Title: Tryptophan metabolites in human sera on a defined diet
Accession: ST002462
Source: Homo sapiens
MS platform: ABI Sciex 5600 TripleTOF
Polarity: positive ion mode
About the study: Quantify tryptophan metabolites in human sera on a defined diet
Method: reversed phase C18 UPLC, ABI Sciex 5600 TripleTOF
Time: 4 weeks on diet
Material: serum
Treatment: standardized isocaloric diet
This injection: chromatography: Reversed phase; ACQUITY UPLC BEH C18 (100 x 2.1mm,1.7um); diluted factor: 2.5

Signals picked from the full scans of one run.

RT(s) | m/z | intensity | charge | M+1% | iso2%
704 | 251.153 | 1.5e3 | 1 | 21 | -
704 | 257.204 | 1.4e3 | - | - | -
704 | 266.204 | 1.3e3 | - | - | -
708 | 421.356 | 4.1e3 | 1 | 25 | -
708 | 292.223 | 3.4e3 | - | - | -
708 | 381.359 | 2.3e3 | 1 | 25 | -
708 | 336.292 | 1.6e3 | - | - | -
708 | 194.136 | 1.5e3 | - | - | -
711 | 383.224 | 3.4e3 | - | - | -
711 | 257.100 | 2.0e3 | 1 | 27 | -
711 | 411.290 | 1.9e3 | 1 | 26 | -
711 | 447.314 | 1.4e3 | - | - | -
713 | 311.219 | 5.0e4 | 1 | 28 | -
713 | 271.222 | 4.2e4 | 1 | 22 | -
713 | 289.235 | 2.4e4 | - | - | -
713 | 185.137 | 2.0e3 | - | - | -
713 | 145.136 | 2.0e3 | - | - | -
713 | 333.205 | 1.3e3 | - | - | -
715 | 395.301 | 3.8e3 | - | - | -
715 | 383.251 | 1.3e3 | - | - | -
718 | 251.154 | 1.9e3 | - | - | -
718 | 264.224 | 1.6e3 | - | - | -
722 | 455.283 | 9.9e3 | 1 | 22 | 4
722 | 415.284 | 5.2e3 | 1 | 24 | 5
722 | 338.235 | 4.2e3 | 1 | 22 | -
722 | 336.292 | 2.3e3 | 1 | 26 | -
722 | 296.293 | 1.2e3 | 1 | 30 | -
727 | 325.202 | 1.4e3 | - | - | -
729 | 411.250 | 3.1e3 | - | - | -
729 | 257.204 | 2.9e3 | - | - | -
729 | 309.166 | 1.9e3 | - | - | -
729 | 261.174 | 1.1e3 | - | - | -
731 | 443.319 | 5.4e3 | - | - | -
731 | 352.288 | 2.1e3 | 1 | 30 | -
731 | 425.306 | 1.8e3 | - | - | -
731 | 60.048 | 1.7e3 | - | - | -
731 | 281.205 | 1.2e3 | - | - | -
734 | 483.315 | 5.2e3 | - | - | -
734 | 245.105 | 2.0e3 | - | - | -
736 | 389.325 | 2.1e4 | - | - | -
736 | 367.341 | 7.6e3 | - | - | -
736 | 334.275 | 3.0e3 | - | - | -
736 | 403.316 | 1.4e3 | 1 | 23 | -
736 | 312.290 | 1.1e3 | - | - | -
738 | 435.373 | 2.2e3 | - | - | -
738 | 257.099 | 1.1e3 | - | - | -
741 | 254.239 | 5.4e4 | 1 | 17 | -
741 | 369.270 | 8.7e3 | - | - | -
741 | 397.268 | 3.0e3 | 1 | 21 | -
741 | 357.270 | 2.0e3 | - | - | -
741 | 395.374 | 1.4e3 | - | - | -
743 | 350.295 | 1.7e3 | - | - | -
745 | 229.169 | 4.2e4 | - | - | -
745 | 425.268 | 1.2e4 | - | - | -
745 | 373.319 | 6.5e3 | - | - | -
745 | 251.154 | 5.1e3 | - | - | -
745 | 355.306 | 4.7e3 | - | - | -
745 | 292.223 | 3.8e3 | - | - | -
745 | 257.203 | 1.5e3 | - | - | -
745 | 294.277 | 1.1e3 | - | - | -
745 | 171.119 | 1.1e3 | - | - | -
745 | 235.195 | 1.1e3 | - | - | -
748 | 329.272 | 2.6e3 | 1 | 30 | -
750 | 54.011 | 2.3e4 | - | - | -
750 | 242.238 | 2.2e4 | - | - | -
750 | 264.223 | 2.0e4 | 1 | 16 | -
750 | 225.209 | 2.3e3 | - | - | -
750 | 207.196 | 1.7e3 | - | - | -
750 | 339.309 | 1.1e3 | 1 | 22 | -
752 | 469.299 | 5.3e3 | 1 | 22 | 6
752 | 429.302 | 4.6e3 | 1 | 37 | 7
754 | 325.236 | 3.7e4 | - | - | -
754 | 285.239 | 2.5e4 | 1 | 18 | -
754 | 303.252 | 1.1e4 | - | - | -
754 | 473.336 | 7.9e3 | - | - | -
754 | 316.322 | 1.7e3 | - | - | -
757 | 368.285 | 1.9e3 | - | - | -
757 | 276.225 | 1.4e3 | - | - | -
757 | 281.204 | 1.3e3 | - | - | -
757 | 122.107 | 1.3e3 | - | - | -
759 | 286.177 | 2.9e4 | 1 | 20 | -
761 | 339.218 | 1.1e4 | - | - | -
761 | 257.204 | 2.8e3 | - | - | -
761 | 403.342 | 2.1e3 | 1 | 30 | -
761 | 398.374 | 1.9e3 | - | - | -
761 | 449.390 | 1.4e3 | - | - | -
764 | 251.157 | 1.8e4 | - | - | -
764 | 209.140 | 1.2e4 | - | - | -
764 | 417.300 | 6.6e3 | 1 | 24 | -
764 | 311.220 | 5.8e3 | - | - | -
764 | 461.333 | 1.5e3 | 1 | 48 | -
764 | 409.393 | 1.1e3 | 1 | 28 | -
766 | 439.285 | 9.9e3 | - | - | -
766 | 483.317 | 8.6e3 | 1 | 31 | -
766 | 443.319 | 8.0e3 | 1 | 33 | -
766 | 378.287 | 5.8e3 | 1 | 25 | -
766 | 229.169 | 3.9e3 | - | - | -
766 | 411.286 | 3.4e3 | - | - | -
766 | 371.288 | 3.1e3 | - | - | -
766 | 451.286 | 1.2e3 | - | - | -
766 | 342.320 | 1.1e3 | - | - | -
768 | 241.207 | 2.1e3 | - | - | -
768 | 309.166 | 1.6e3 | - | - | -
771 | 383.287 | 4.2e4 | 1 | 39 | 12
771 | 344.291 | 1.4e4 | - | - | -
771 | 463.290 | 9.9e3 | - | - | -
771 | 268.257 | 6.3e3 | - | - | -
771 | 257.204 | 3.3e3 | - | - | -
771 | 308.256 | 2.4e3 | - | - | -
771 | 407.368 | 1.4e3 | - | - | -
773 | 338.306 | 4.6e3 | - | - | -
773 | 298.309 | 2.9e3 | - | - | -
773 | 417.334 | 2.4e3 | 1 | 23 | -
773 | 461.365 | 2.0e3 | 1 | 27 | -
773 | 271.273 | 1.9e3 | - | - | -
773 | 489.377 | 1.7e3 | 1 | 41 | -
773 | 280.296 | 1.2e3 | - | - | -
775 | 401.349 | 4.9e3 | - | - | -
775 | 366.271 | 3.3e3 | - | - | -
775 | 356.395 | 2.6e3 | - | - | -
777 | 395.373 | 2.3e3 | - | - | -
777 | 367.383 | 2.3e3 | - | - | -
777 | 350.272 | 1.4e3 | - | - | -
782 | 256.256 | 2.7e4 | 1 | 20 | -
782 | 497.334 | 2.1e4 | 1 | 28 | 6
782 | 278.241 | 2.0e4 | - | - | -
782 | 457.337 | 1.9e4 | 1 | 28 | 6
782 | 339.255 | 9.7e3 | 1 | 20 | -
782 | 400.391 | 9.7e3 | - | - | -
782 | 299.257 | 7.0e3 | - | - | -
782 | 338.307 | 6.0e3 | - | - | -
782 | 431.317 | 5.7e3 | - | - | -
782 | 316.322 | 3.3e3 | - | - | -
782 | 239.227 | 2.8e3 | - | - | -
782 | 267.188 | 2.3e3 | - | - | -
782 | 254.277 | 2.0e3 | 1 | 20 | -
782 | 221.214 | 1.9e3 | - | - | -
782 | 465.303 | 1.6e3 | - | - | -
782 | 483.315 | 1.6e3 | - | - | -
782 | 295.224 | 1.2e3 | - | - | -
784 | 437.247 | 9.9e3 | - | - | -
784 | 415.263 | 9.6e3 | 1 | 36 | -
787 | 336.291 | 9.4e3 | 1 | 20 | -
787 | 195.122 | 5.3e3 | 1 | 15 | -
787 | 314.307 | 4.5e3 | 1 | 20 | -
787 | 167.087 | 4.1e3 | - | - | -
787 | 296.293 | 3.6e3 | 1 | 26 | -
787 | 425.305 | 2.9e3 | 1 | 23 | -
787 | 385.306 | 2.0e3 | - | - | -
789 | 186.204 | 5.8e3 | - | - | -
789 | 415.369 | 4.4e3 | - | - | -
789 | 353.236 | 1.1e3 | - | - | -
789 | 278.279 | 1.1e3 | - | - | -
791 | 475.349 | 5.9e3 | 1 | 26 | 7
791 | 337.276 | 1.2e3 | - | - | -
794 | 339.256 | 1.4e3 | - | - | -
794 | 325.238 | 1.3e3 | - | - | -
796 | 380.302 | 3.0e4 | - | - | -
796 | 397.305 | 3.9e3 | 1 | 13 | -
796 | 357.345 | 2.1e3 | - | - | -
798 | 467.319 | 4.3e4 | - | - | -
798 | 257.203 | 2.6e4 | - | - | -
798 | 446.339 | 1.2e4 | - | - | -
798 | 471.354 | 9.0e3 | 1 | 28 | -
798 | 279.189 | 6.1e3 | 1 | 23 | -
798 | 489.366 | 4.7e3 | - | - | -
798 | 337.145 | 2.0e3 | - | - | -
798 | 171.119 | 1.9e3 | - | - | -
798 | 239.190 | 1.3e3 | - | - | -
800 | 468.365 | 5.2e4 | - | - | -
800 | 423.251 | 2.4e3 | - | - | -
800 | 401.267 | 1.4e3 | - | - | -
800 | 415.264 | 1.2e3 | - | - | -
803 | 318.229 | 4.1e3 | - | - | -
803 | 439.321 | 3.9e3 | - | - | -
803 | 336.291 | 3.7e3 | - | - | -
803 | 475.383 | 3.5e3 | - | - | -
803 | 314.306 | 2.2e3 | - | - | -
803 | 477.343 | 1.6e3 | - | - | -
805 | 398.264 | 1.8e4 | 1 | 19 | -
805 | 451.370 | 7.0e3 | - | - | -
805 | 353.273 | 5.0e3 | - | - | -
805 | 429.386 | 4.4e3 | - | - | -
805 | 313.275 | 3.3e3 | - | - | -
805 | 454.340 | 2.6e3 | 2 | 40 | -
805 | 382.318 | 2.6e3 | - | - | -
805 | 429.426 | 2.1e3 | - | - | -
805 | 172.151 | 2.0e3 | 1 | 13 | -
805 | 155.122 | 1.6e3 | - | - | -
805 | 275.194 | 1.2e3 | - | - | -
805 | 498.372 | 1.2e3 | 2 | 59 | -
805 | 214.203 | 1.2e3 | 1 | 16 | -
807 | 270.274 | 5.7e3 | 1 | 26 | -
807 | 292.259 | 5.7e3 | - | - | -
807 | 432.323 | 2.9e3 | 2 | 38 | -
810 | 410.308 | 2.8e3 | 2 | 48 | -
810 | 334.275 | 2.3e3 | - | - | -
810 | 388.292 | 2.2e3 | 2 | 34 | -
810 | 294.276 | 1.6e3 | - | - | -
812 | 486.375 | 2.5e4 | 1 | 21 | -
812 | 280.296 | 1.2e4 | 1 | 24 | -
812 | 320.294 | 8.0e3 | 1 | 25 | -
812 | 452.333 | 5.9e3 | 1 | 29 | -
812 | 271.237 | 4.8e3 | 1 | 22 | -
812 | 413.187 | 4.7e3 | 1 | 24 | 6
812 | 351.204 | 3.0e3 | 1 | 25 | -
812 | 369.218 | 2.4e3 | - | - | -
812 | 263.267 | 2.0e3 | 1 | 20 | -
812 | 253.223 | 2.0e3 | - | - | -
812 | 423.410 | 1.5e3 | - | - | -
812 | 367.253 | 1.1e3 | - | - | -
814 | 494.385 | 6.9e4 | 1 | 26 | -
814 | 229.169 | 1.4e3 | - | - | -
814 | 270.309 | 1.4e3 | - | - | -
814 | 460.353 | 1.1e3 | - | - | -
817 | 411.322 | 1.6e4 | 1 | 24 | 37
817 | 371.324 | 5.3e3 | - | - | -
817 | 391.332 | 3.1e3 | - | - | -
817 | 364.326 | 1.6e3 | 1 | 31 | -
817 | 353.273 | 1.3e3 | - | - | -
819 | 336.291 | 1.8e3 | - | - | -
819 | 366.343 | 1.1e3 | - | - | -
821 | 453.338 | 2.6e3 | - | - | -
821 | 483.867 | 2.5e3 | - | - | -
821 | 480.887 | 2.0e3 | 2 | 55 | -
821 | 472.372 | 1.7e3 | 2 | 54 | -
823 | 483.384 | 2.1e4 | - | - | -
823 | 461.349 | 5.1e3 | 2 | 50 | -
823 | 439.332 | 4.4e3 | 2 | 38 | -
823 | 296.293 | 3.9e3 | 1 | 23 | -
823 | 318.278 | 3.8e3 | 1 | 23 | -
823 | 458.870 | 2.1e3 | 2 | 47 | -
823 | 450.353 | 1.9e3 | 2 | 43 | -
823 | 257.256 | 1.6e3 | - | - | -
823 | 436.854 | 1.6e3 | 2 | 49 | -
823 | 451.323 | 1.3e3 | 1 | 48 | -
823 | 428.339 | 1.2e3 | 2 | 54 | -
823 | 466.391 | 1.0e3 | - | - | -
826 | 499.388 | 4.2e3 | - | - | -
828 | 478.352 | 2.6e4 | 1 | 19 | -
830 | 279.680 | 1.7e3 | - | - | -
833 | 451.286 | 7.0e3 | - | - | -
833 | 413.317 | 5.0e3 | 1 | 29 | -
833 | 324.253 | 3.6e3 | - | - | -
833 | 473.370 | 2.0e3 | - | - | -
833 | 417.316 | 2.0e3 | 2 | 43 | -
833 | 489.401 | 1.9e3 | - | - | -
833 | 395.299 | 1.6e3 | 2 | 42 | -
835 | 454.350 | 2.0e3 | - | - | -
835 | 306.277 | 1.0e3 | - | - | -
837 | 497.403 | 9.1e4 | 1 | 27 | -
837 | 267.679 | 1.5e3 | 2 | 33 | -
837 | 277.248 | 1.4e3 | - | - | -
837 | 295.260 | 1.3e3 | - | - | -
840 | 490.375 | 4.5e3 | 2 | 71 | -
840 | 425.339 | 2.9e3 | - | - | -
840 | 487.895 | 2.4e3 | 2 | 58 | -
840 | 194.135 | 1.6e3 | - | - | -
840 | 235.195 | 1.4e3 | - | - | -
840 | 278.242 | 1.3e3 | - | - | -
842 | 431.368 | 9.7e3 | - | - | -
842 | 371.404 | 2.4e3 | - | - | -
842 | 468.859 | 2.3e3 | 2 | 40 | -
842 | 457.419 | 1.9e3 | - | - | -
842 | 465.880 | 1.8e3 | 2 | 55 | -
842 | 480.404 | 1.3e3 | - | - | -
842 | 433.374 | 1.1e3 | - | - | -
842 | 279.264 | 1.1e3 | - | - | -
844 | 429.302 | 3.9e3 | - | - | -
844 | 446.340 | 2.7e3 | 2 | 43 | -
844 | 457.364 | 1.7e3 | 2 | 45 | -
844 | 343.289 | 1.4e3 | - | - | -
846 | 454.349 | 1.2e4 | 1 | 19 | -
846 | 435.349 | 1.1e3 | 2 | 43 | -
849 | 496.400 | 3.8e5 | - | - | -
849 | 497.403 | 3.2e5 | 1 | 42 | 5
849 | 478.388 | 6.9e3 | - | - | -
849 | 267.678 | 1.4e3 | - | - | -
853 | 298.309 | 1.6e4 | - | - | -
853 | 424.325 | 2.1e3 | 2 | 41 | -
853 | 365.180 | 1.5e3 | 1 | 20 | -
856 | 369.396 | 4.3e4 | 1 | 32 | -
856 | 320.294 | 2.0e4 | 1 | 27 | -
856 | 465.303 | 1.3e4 | - | - | -
856 | 443.319 | 5.0e3 | - | - | -
856 | 445.367 | 2.8e3 | - | - | -
856 | 401.337 | 2.1e3 | - | - | -
856 | 281.282 | 1.8e3 | 1 | 30 | -
856 | 402.308 | 1.6e3 | 2 | 44 | -
856 | 318.278 | 1.3e3 | - | - | -
856 | 447.402 | 1.1e3 | - | - | -
858 | 391.331 | 3.0e3 | - | - | -
858 | 214.203 | 1.2e3 | - | - | -
858 | 334.289 | 1.1e3 | - | - | -
860 | 335.165 | 1.2e4 | - | - | -
860 | 313.181 | 2.6e3 | - | - | -
860 | 205.108 | 2.4e3 | 1 | 15 | -
860 | 303.267 | 1.9e3 | - | - | -
860 | 497.884 | 1.5e3 | - | - | -
863 | 481.371 | 4.0e3 | 1 | 42 | -
863 | 280.688 | 2.0e3 | - | - | -
863 | 219.197 | 1.5e3 | 1 | 20 | -
863 | 486.390 | 1.2e3 | 1 | 35 | -
865 | 481.410 | 1.8e4 | - | - | -
865 | 438.353 | 7.5e3 | 1 | 29 | -
867 | 320.293 | 2.9e4 | - | - | -
867 | 298.309 | 2.4e4 | 1 | 19 | -
867 | 482.420 | 2.4e4 | - | - | -
867 | 280.295 | 1.8e4 | - | - | -
867 | 263.267 | 3.0e3 | 1 | 22 | -
867 | 339.341 | 1.9e3 | 1 | 29 | -
867 | 56.053 | 1.5e3 | - | - | -
869 | 301.176 | 3.1e3 | 1 | 18 | -
869 | 475.368 | 2.6e3 | 2 | 64 | -
869 | 493.422 | 1.7e3 | - | - | -
869 | 473.350 | 1.5e3 | - | - | -
869 | 472.889 | 1.2e3 | 2 | 56 | -
872 | 449.345 | 5.1e3 | 1 | 32 | -
872 | 475.365 | 2.0e3 | 2 | 83 | -
872 | 453.349 | 1.9e3 | - | - | -
872 | 308.331 | 1.5e3 | - | - | -
872 | 463.290 | 1.4e3 | - | - | -
872 | 245.253 | 1.1e3 | - | - | -
874 | 489.344 | 4.5e3 | 1 | 31 | -
874 | 338.306 | 1.3e3 | - | - | -
874 | 283.275 | 1.1e3 | - | - | -
876 | 413.317 | 4.4e3 | - | - | -
876 | 431.333 | 1.9e3 | - | - | -
876 | 325.287 | 1.1e3 | - | - | -
879 | 479.322 | 6.5e3 | - | - | -
879 | 465.340 | 5.6e3 | 1 | 35 | -
879 | 425.342 | 4.5e3 | 1 | 33 | 10
879 | 254.240 | 4.4e3 | - | - | -
879 | 407.329 | 2.8e3 | 1 | 27 | -
879 | 457.337 | 2.8e3 | - | - | -
879 | 228.221 | 2.3e3 | 1 | 16 | -
879 | 294.238 | 2.2e3 | - | - | -
879 | 389.317 | 1.6e3 | 1 | 31 | -
879 | 242.238 | 1.3e3 | - | - | -
879 | 250.206 | 1.3e3 | - | - | -
881 | 214.203 | 3.8e4 | 1 | 11 | -
881 | 212.187 | 3.1e4 | - | - | -
881 | 236.188 | 1.1e4 | - | - | -
881 | 195.159 | 1.0e4 | - | - | -
881 | 207.181 | 8.6e3 | - | - | -
881 | 197.174 | 8.3e3 | - | - | -
881 | 230.200 | 4.9e3 | - | - | -
881 | 350.272 | 4.4e3 | 1 | 22 | -
881 | 179.161 | 3.7e3 | - | - | -
881 | 149.146 | 3.5e3 | - | - | -
881 | 226.204 | 2.3e3 | - | - | -
881 | 161.148 | 1.9e3 | - | - | -
881 | 240.222 | 1.2e3 | - | - | -
883 | 464.371 | 3.2e3 | - | - | -
886 | 200.186 | 1.3e4 | 1 | 15 | -
886 | 256.256 | 7.1e3 | - | - | -
886 | 222.171 | 6.0e3 | - | - | -
886 | 183.157 | 4.9e3 | - | - | -
886 | 163.128 | 3.2e3 | - | - | -
886 | 181.141 | 2.9e3 | - | - | -
886 | 272.253 | 2.6e3 | - | - | -
886 | 249.234 | 2.2e3 | - | - | -
886 | 135.129 | 2.1e3 | - | - | -
886 | 237.211 | 1.4e3 | - | - | -
886 | 165.144 | 1.3e3 | - | - | -
888 | 479.322 | 1.4e4 | 1 | 31 | 7
888 | 457.336 | 6.7e3 | 1 | 24 | -
888 | 474.363 | 2.1e3 | - | - | -
890 | 228.255 | 1.7e4 | - | - | -
890 | 226.205 | 3.4e3 | - | - | -
890 | 186.168 | 2.7e3 | - | - | -
890 | 250.206 | 1.9e3 | - | - | -
890 | 209.175 | 1.5e3 | - | - | -
890 | 169.139 | 1.3e3 | - | - | -
892 | 375.367 | 2.6e3 | 1 | 22 | -
892 | 464.370 | 1.3e3 | - | - | -
895 | 214.203 | 4.7e4 | 1 | 16 | -
895 | 207.182 | 2.0e4 | - | - | -
895 | 236.189 | 1.5e4 | - | - | -
895 | 212.187 | 1.4e4 | - | - | -
895 | 197.174 | 1.2e4 | - | - | -
895 | 252.185 | 9.9e3 | 1 | 13 | -
895 | 184.189 | 4.8e3 | - | - | -
895 | 177.145 | 4.1e3 | - | - | -
895 | 149.147 | 3.3e3 | - | - | -
895 | 161.149 | 3.0e3 | - | - | -
895 | 167.160 | 2.6e3 | - | - | -
895 | 451.221 | 2.2e3 | - | - | -
895 | 280.184 | 2.0e3 | - | - | -
899 | 352.288 | 6.8e4 | 1 | 28 | 3
899 | 172.150 | 5.1e4 | 1 | 7 | -
899 | 170.134 | 4.7e4 | - | - | -
899 | 155.121 | 3.9e4 | - | - | -
899 | 153.106 | 3.3e4 | - | - | -
899 | 109.110 | 2.3e4 | - | - | -
899 | 135.093 | 2.2e4 | - | - | -
899 | 194.135 | 2.1e4 | - | - | -
899 | 200.185 | 1.7e4 | 1 | 10 | -
899 | 165.129 | 1.3e4 | - | - | -
899 | 306.276 | 1.2e4 | 1 | 16 | 3
